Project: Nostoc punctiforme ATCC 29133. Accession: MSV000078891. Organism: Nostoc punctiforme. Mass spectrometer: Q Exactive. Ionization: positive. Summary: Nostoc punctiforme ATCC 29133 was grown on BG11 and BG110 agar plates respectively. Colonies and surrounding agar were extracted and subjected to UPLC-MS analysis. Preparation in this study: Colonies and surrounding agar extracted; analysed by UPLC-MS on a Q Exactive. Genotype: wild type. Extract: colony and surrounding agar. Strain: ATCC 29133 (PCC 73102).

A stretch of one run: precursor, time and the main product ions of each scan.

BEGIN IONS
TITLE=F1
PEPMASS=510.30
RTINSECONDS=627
90.9770 6
107.9668 62
220.9348 20
232.9271 13
250.9382 6
282.9041 28
288.9204 24
300.9155 15
317.9062 16
362.8874 21
380.8969 17
399.8580 6
508.6100 6
510.2966 100
END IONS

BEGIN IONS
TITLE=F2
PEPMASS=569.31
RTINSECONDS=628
107.9666 7
350.8920 2
454.8295 6
459.8026 3
460.8097 2
464.9357 2
477.8097 2
494.8189 11
495.8202 2
496.8121 2
506.8144 9
567.3040 5
567.8010 5
569.3110 100
END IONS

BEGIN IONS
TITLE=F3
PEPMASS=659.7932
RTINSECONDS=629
127.0319 20
184.0898 41
186.1053 100
230.0945 66
545.2487 27
545.7737 29
563.7879 22
571.7788 10
601.2258 69
602.2249 10
627.2049 45
637.7975 20
648.3870 24
649.3884 10
END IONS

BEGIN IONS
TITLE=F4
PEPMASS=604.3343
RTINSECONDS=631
92.0463 11
107.9668 20
350.8907 21
367.8791 14
433.8318 6
471.8145 17
488.8029 23
490.8086 6
511.8099 6
521.7847 6
522.7794 6
528.7965 7
542.7726 5
604.3326 100
END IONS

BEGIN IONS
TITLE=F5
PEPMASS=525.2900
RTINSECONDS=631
90.9765 3
102.0914 3
107.9667 16
157.0827 2
184.0734 4
220.9333 7
232.9288 3
288.9197 13
305.9107 2
381.8527 2
392.8570 4
420.8325 4
523.2733 2
525.2858 100
END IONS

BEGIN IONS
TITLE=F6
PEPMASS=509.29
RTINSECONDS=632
85.9778 4
90.9769 7
107.9668 100
220.9342 16
232.9259 4
258.0240 4
288.9208 45
354.8701 11
392.2061 4
416.8395 7
418.8402 5
428.8361 11
446.8482 4
509.2909 47
END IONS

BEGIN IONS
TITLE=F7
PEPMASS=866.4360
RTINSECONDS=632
245.1273 7
391.1961 14
413.1769 19
671.3393 6
768.3933 5
779.4042 28
779.9034 18
793.3959 19
815.6429 5
844.4263 6
852.4294 17
852.9333 8
857.9280 16
866.4347 100
END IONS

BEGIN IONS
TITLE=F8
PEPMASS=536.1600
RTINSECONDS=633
107.9667 58
167.0548 32
284.9189 9
299.0600 100
300.0589 23
302.9276 24
303.0053 9
321.0165 8
384.9588 8
415.0343 11
421.8387 32
449.8320 11
452.8205 11
466.8209 27
END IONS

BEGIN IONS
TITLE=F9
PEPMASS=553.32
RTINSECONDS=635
107.9669 14
288.9207 22
350.8909 34
398.8339 10
416.8465 17
418.8775 11
426.8269 27
444.8397 50
462.8081 7
466.8223 15
467.8554 9
506.8184 15
512.7978 8
553.3229 100
END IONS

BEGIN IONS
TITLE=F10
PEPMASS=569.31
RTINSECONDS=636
107.9668 7
282.9034 2
350.8944 4
454.8272 3
460.8105 3
464.9331 2
481.8001 2
483.8080 5
484.7939 2
494.8189 14
500.8059 3
506.8189 11
522.7896 2
569.3124 100
END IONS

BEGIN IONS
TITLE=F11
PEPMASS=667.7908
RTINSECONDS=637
107.9669 8
118.0860 100
184.0890 34
202.1000 18
350.8911 8
474.8288 8
545.2479 19
545.7513 8
552.7830 10
576.7669 10
580.7764 17
601.2284 28
627.2064 49
628.2072 16
END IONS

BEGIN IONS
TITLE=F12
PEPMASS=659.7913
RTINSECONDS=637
184.0897 34
186.1052 69
230.0953 36
545.7768 34
585.2616 52
601.2278 41
627.2055 33
628.8073 93
629.3073 68
629.8070 44
637.8116 100
638.3113 76
638.8105 24
648.3835 20
END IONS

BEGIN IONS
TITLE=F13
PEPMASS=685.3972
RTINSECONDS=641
86.0970 3
107.9669 8
288.9224 2
350.8916 4
359.0276 11
362.8871 3
382.9177 2
447.6700 3
474.8323 4
492.8474 3
511.7772 2
548.7625 2
602.9991 2
685.3967 100
END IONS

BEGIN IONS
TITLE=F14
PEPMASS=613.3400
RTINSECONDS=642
92.0397 12
107.9668 37
128.0692 4
269.1931 4
299.8943 6
300.9148 5
305.9084 4
355.0671 6
356.0682 6
357.0675 6
380.8933 4
494.8167 7
566.7828 5
613.3367 100
END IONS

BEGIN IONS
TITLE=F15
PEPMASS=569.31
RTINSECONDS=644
107.9667 10
350.8903 3
438.8328 2
454.8278 3
459.8057 2
460.8065 4
476.8104 3
481.1574 3
482.8081 2
494.8216 18
495.8211 3
506.8179 8
567.3156 10
569.3125 100
END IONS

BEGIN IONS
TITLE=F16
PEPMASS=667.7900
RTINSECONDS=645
107.9668 15
118.0862 100
184.0892 28
202.1006 15
359.0269 29
474.8300 15
545.2487 15
550.7706 27
552.7784 26
570.7913 11
576.7646 13
580.7755 11
601.2268 35
627.2063 45
END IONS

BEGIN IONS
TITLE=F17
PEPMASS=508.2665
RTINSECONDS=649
107.9667 19
220.9339 11
288.9204 48
392.8549 13
397.9665 7
399.8566 7
416.8391 13
424.9355 6
428.8408 6
442.9450 27
457.0671 14
460.9597 29
490.8496 16
508.2664 100
END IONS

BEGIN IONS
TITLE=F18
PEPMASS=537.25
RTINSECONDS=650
90.9767 12
107.9668 63
167.0549 26
282.9040 64
299.0607 63
300.0615 18
300.9149 33
303.0046 11
368.9824 17
421.8409 21
428.8472 23
446.8603 10
466.8195 10
537.2502 100
END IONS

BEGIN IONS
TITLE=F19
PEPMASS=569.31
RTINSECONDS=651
107.9667 10
320.9062 2
350.8934 4
394.0064 2
426.8302 3
445.3476 2
460.8073 4
477.8069 3
488.8152 3
494.8185 18
506.8170 9
535.5323 2
567.3103 9
569.3124 100
END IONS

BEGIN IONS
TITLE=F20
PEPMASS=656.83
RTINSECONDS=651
107.9673 17
181.0973 13
257.1848 100
288.9205 14
350.8928 40
354.2012 17
418.8804 33
420.2271 12
435.8688 27
545.7812 41
548.2841 18
565.7614 30
645.3165 47
646.3137 13
END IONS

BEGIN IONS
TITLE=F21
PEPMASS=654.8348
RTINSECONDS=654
136.0749 22
156.1377 61
184.1327 23
285.1553 48
339.1838 100
340.1869 20
409.2362 40
409.7327 21
420.2224 39
448.2170 25
450.2517 25
494.8159 26
545.7781 21
563.7844 19
END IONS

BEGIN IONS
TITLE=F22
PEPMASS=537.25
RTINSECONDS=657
89.0601 9
90.9768 5
107.0260 10
107.9668 16
133.0854 9
151.0515 7
167.0549 6
282.9029 11
299.0602 16
300.0606 5
300.9137 6
421.8420 5
428.8472 6
537.2498 100
END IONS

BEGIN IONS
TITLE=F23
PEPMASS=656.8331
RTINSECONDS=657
128.1066 19
130.0859 100
131.0894 7
136.0752 21
156.1015 14
186.1052 9
285.1546 15
293.1482 12
339.1832 45
340.1861 8
420.2221 15
448.2173 17
450.2514 22
537.2838 13
END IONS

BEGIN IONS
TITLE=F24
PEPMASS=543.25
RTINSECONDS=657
92.0394 3
107.9667 15
220.9330 2
232.9272 5
250.9366 2
350.8933 2
388.8457 5
406.8546 2
416.8411 3
434.8491 1
464.3118 2
480.7962 1
541.1199 2
543.2520 100
END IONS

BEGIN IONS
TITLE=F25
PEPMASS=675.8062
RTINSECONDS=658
127.0322 21
184.0893 26
186.1051 100
230.0947 95
231.0977 15
285.1545 20
365.6659 16
420.2237 17
428.1105 46
489.2354 46
561.2621 20
561.7632 15
636.3872 12
666.4005 26
END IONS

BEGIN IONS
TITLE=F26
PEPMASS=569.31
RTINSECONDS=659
89.0595 3
92.0401 4
107.9666 12
350.8910 3
454.8237 7
459.8004 2
464.9347 3
476.8081 3
483.8127 3
488.8062 2
494.8203 16
506.8162 9
567.3211 3
569.3115 100
END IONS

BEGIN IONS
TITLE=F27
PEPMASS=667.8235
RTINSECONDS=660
107.9667 2
130.0857 4
186.1055 6
230.0943 5
339.1823 9
359.0266 5
474.8307 2
548.7678 2
550.7735 3
552.7740 3
599.2777 100
600.2803 34
601.2814 7
644.3328 2
END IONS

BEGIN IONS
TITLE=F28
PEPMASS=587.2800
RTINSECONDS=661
90.9765 2
92.0464 7
107.9669 10
220.9356 2
282.9037 3
288.9226 2
350.8911 8
433.8337 2
451.8380 2
454.8267 3
476.8131 3
496.8277 2
511.8101 2
587.2782 100
END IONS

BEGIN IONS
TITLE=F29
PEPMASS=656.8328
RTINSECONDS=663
128.1066 24
130.0859 100
136.0753 18
156.1013 14
186.1051 9
285.1538 14
293.1481 11
339.1833 38
340.1865 8
420.2227 13
432.2425 8
448.2172 17
450.2519 19
537.2836 14
END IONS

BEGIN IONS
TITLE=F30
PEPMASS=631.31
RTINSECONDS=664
107.9668 7
362.8851 4
380.8935 2
397.8820 2
454.8295 2
472.9554 1
488.8032 1
522.7806 2
526.8220 2
556.7903 6
557.7953 2
566.7880 3
574.8039 2
631.3042 100
END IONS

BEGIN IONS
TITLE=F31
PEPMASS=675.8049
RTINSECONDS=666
107.9667 3
118.0860 7
130.0861 3
184.0898 4
186.1050 15
230.0945 14
489.2354 3
543.7830 9
560.7640 8
561.7677 4
585.1886 8
599.2784 100
600.2781 26
601.2853 4
END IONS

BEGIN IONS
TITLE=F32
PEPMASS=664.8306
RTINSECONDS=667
118.0862 12
128.1068 19
130.0859 100
136.0751 18
156.1014 10
285.1548 13
293.1486 12
337.1670 13
355.1779 27
420.2224 13
448.2249 25
466.2466 15
535.2681 8
553.2772 11
END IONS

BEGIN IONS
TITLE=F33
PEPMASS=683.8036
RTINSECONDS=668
118.0861 100
119.0893 8
184.0895 22
202.1005 13
350.8897 6
359.0288 10
428.1122 12
429.0898 7
489.2361 42
490.2404 6
561.2590 7
617.2385 9
664.3869 6
673.2245 10
END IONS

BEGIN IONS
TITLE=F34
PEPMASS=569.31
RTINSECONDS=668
92.0456 5
107.9669 12
282.9048 2
350.8908 7
426.8349 2
438.8343 3
454.8252 7
459.8058 3
464.9344 3
476.8058 7
494.8170 14
495.8220 2
506.8195 10
569.3123 100
END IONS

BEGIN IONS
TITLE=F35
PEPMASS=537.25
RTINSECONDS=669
90.9770 2
92.0461 2
107.9667 12
167.0546 5
282.9042 10
299.0608 12
300.0594 4
300.9145 6
302.9289 3
415.0341 2
421.8380 5
428.8474 2
446.8601 2
537.2491 100
END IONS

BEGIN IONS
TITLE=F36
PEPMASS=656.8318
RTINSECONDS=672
107.9671 87
128.1068 21
130.0863 99
136.0753 25
288.9215 56
339.1832 100
350.8909 89
418.8782 31
420.2227 24
527.7728 22
545.7806 54
564.7811 21
565.7562 20
570.7819 21
END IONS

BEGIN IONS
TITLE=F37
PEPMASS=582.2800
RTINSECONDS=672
53.0050 3
107.9669 5
282.9040 7
300.9135 4
362.8819 4
466.8202 23
467.8199 8
468.8189 5
492.8217 4
496.2207 4
500.9846 4
536.8334 5
547.0937 4
582.2780 100
END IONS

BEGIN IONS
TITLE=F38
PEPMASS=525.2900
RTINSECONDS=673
86.0968 3
90.9769 8
102.0912 4
107.9670 14
220.9337 8
288.9206 12
305.9102 4
392.8576 4
434.8592 3
444.8438 3
457.8179 4
523.2990 3
523.7720 3
525.2864 100
END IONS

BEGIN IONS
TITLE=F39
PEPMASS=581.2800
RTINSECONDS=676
107.9666 7
282.9024 1
421.8350 2
466.8219 16
467.8242 2
581.2754 100
END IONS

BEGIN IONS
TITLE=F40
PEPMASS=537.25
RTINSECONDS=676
90.9769 4
107.9668 14
167.0546 5
220.9335 4
282.9034 16
299.0600 19
300.0612 8
300.9151 10
302.9282 5
415.0365 4
421.8380 6
428.8461 7
446.8571 2
537.2493 100
END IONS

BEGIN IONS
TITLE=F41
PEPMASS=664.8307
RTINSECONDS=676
107.9669 22
128.1068 32
130.0861 100
136.0753 16
156.1009 21
285.1544 17
337.1675 16
339.2884 16
355.1779 34
420.2227 15
448.2261 25
505.7917 15
535.2643 14
550.7773 30
END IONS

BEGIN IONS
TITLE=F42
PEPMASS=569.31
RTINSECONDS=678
92.0458 4
107.9667 8
350.8928 2
454.8301 7
459.8071 2
460.8098 2
464.9333 2
472.8491 3
483.8154 2
494.8183 18
506.8188 9
529.8271 2
567.3193 3
569.3123 100
END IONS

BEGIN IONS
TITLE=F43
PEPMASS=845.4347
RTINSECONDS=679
66.9514 4
70.8964 4
74.0822 4
86.0965 6
92.0464 12
99.9181 4
107.9667 6
130.1651 4
187.9848 4
200.0417 4
416.4652 6
845.4291 100
END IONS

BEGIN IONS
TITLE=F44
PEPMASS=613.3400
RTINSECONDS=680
96.9545 5
107.9668 73
220.9329 6
299.8961 7
355.0724 7
356.0668 7
357.0675 8
362.8844 8
469.4412 6
472.8546 6
494.8170 10
566.7809 8
575.8014 6
613.3400 100
END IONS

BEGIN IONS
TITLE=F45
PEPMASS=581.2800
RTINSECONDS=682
56.9179 2
82.9449 2
104.8473 2
107.9665 11
149.0582 2
227.7524 2
282.9019 2
384.0431 2
421.8386 3
466.8207 20
484.8278 3
488.8017 2
492.8115 3
581.2742 100
END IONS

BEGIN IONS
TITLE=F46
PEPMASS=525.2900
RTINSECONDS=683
90.9772 4
102.0914 2
107.9668 20
157.0832 4
181.9104 3
220.9343 10
288.9211 12
305.9109 3
344.8748 3
370.8741 3
385.2569 8
392.8554 3
399.8569 3
525.2863 100
END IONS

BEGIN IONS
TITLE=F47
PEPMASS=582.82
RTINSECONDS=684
66.0773 3
92.0463 6
93.9202 2
107.9669 18
231.7763 4
282.9035 5
300.9141 4
350.8909 4
357.2559 3
377.7802 3
466.8209 18
581.2747 100
END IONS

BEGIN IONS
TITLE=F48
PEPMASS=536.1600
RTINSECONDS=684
92.0398 13
107.9668 52
167.0549 28
299.0604 100
300.0603 12
302.9284 25
359.0275 12
363.2508 14
381.2629 12
382.8694 11
415.0343 11
421.8393 27
449.8353 13
466.8179 14
END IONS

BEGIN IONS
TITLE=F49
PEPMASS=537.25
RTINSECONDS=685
90.9768 7
92.0395 5
107.9667 21
167.0548 7
282.9033 19
284.9180 3
299.0602 23
300.0618 6
300.9156 10
302.9297 3
421.8418 3
428.8509 8
446.8630 5
537.2493 100
END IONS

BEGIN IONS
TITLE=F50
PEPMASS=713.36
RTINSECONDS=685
57.0691 4
85.0301 4
86.0966 7
92.0395 18
107.9666 9
128.0300 5
259.7178 6
713.3521 100
END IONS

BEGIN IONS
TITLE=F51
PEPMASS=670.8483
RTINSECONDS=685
130.0859 100
136.0753 16
156.1378 38
184.1326 30
186.1052 12
285.1542 15
293.1479 12
339.1834 56
340.1866 10
420.2227 17
448.2176 19
450.2520 20
537.2842 22
669.3275 41
END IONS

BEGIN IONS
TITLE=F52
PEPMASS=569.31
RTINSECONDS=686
107.9667 12
120.8896 2
184.0738 2
350.8907 7
370.9937 2
426.8298 2
438.8334 2
454.8286 8
482.8082 2
483.8126 2
494.8191 16
495.8236 2
506.8147 10
569.3124 100
END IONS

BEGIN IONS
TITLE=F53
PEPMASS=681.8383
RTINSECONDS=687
107.9668 21
186.1051 4
339.1835 4
453.8516 4
548.7723 4
549.7745 4
550.7736 4
567.7598 6
585.7693 6
590.7803 4
599.2772 100
600.2838 29
601.2836 5
613.7654 4
END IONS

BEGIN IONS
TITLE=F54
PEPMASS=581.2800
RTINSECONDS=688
83.8649 2
90.9766 2
107.9666 9
122.1223 2
153.9442 2
154.0394 2
300.9145 3
329.9558 2
339.6526 2
360.6955 2
421.8358 4
461.3226 2
466.8179 17
581.2749 100
END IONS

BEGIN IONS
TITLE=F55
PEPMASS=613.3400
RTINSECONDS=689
92.0396 17
107.9667 58
282.9054 5
299.8961 6
317.9041 6
338.0054 7
355.0694 6
356.0671 9
357.0651 8
382.8437 6
461.2077 5
494.8188 9
566.7850 6
613.3375 100
END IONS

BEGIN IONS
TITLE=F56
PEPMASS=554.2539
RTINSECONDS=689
107.9668 59
220.9338 19
282.9046 18
288.9199 32
350.8907 58
398.8326 26
416.8433 39
418.8782 21
426.8272 54
444.8383 100
462.8491 19
466.8203 23
467.8522 26
554.2510 41
END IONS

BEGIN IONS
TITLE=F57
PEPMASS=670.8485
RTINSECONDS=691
107.9670 4
130.0858 34
156.1378 10
184.1324 11
285.1548 4
339.1839 19
448.2178 4
450.2446 3
511.8091 14
522.7872 3
537.2834 4
539.8022 5
607.7546 3
669.3269 100
END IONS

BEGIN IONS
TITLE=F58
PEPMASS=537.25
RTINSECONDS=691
58.0657 18
90.9771 4
107.9668 14
167.0553 4
184.0728 100
282.9027 10
289.2156 7
299.0611 16
300.0615 4
300.9137 6
363.2507 8
421.8399 5
443.2191 5
537.2495 53
END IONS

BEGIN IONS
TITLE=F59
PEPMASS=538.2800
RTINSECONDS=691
58.0657 7
90.9768 4
92.0461 2
104.1070 2
107.9669 8
167.0544 3
184.0726 100
185.0763 6
282.9031 10
289.2153 4
299.0600 5
300.9147 5
428.8469 3
452.8195 3
END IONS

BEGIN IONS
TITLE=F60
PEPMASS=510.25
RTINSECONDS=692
58.0657 18
107.9668 100
249.1471 23
267.1579 77
268.1612 14
282.9038 40
288.9205 28
299.8938 17
300.9135 19
317.9047 16
323.1837 28
355.2101 48
362.8851 18
380.8943 17
END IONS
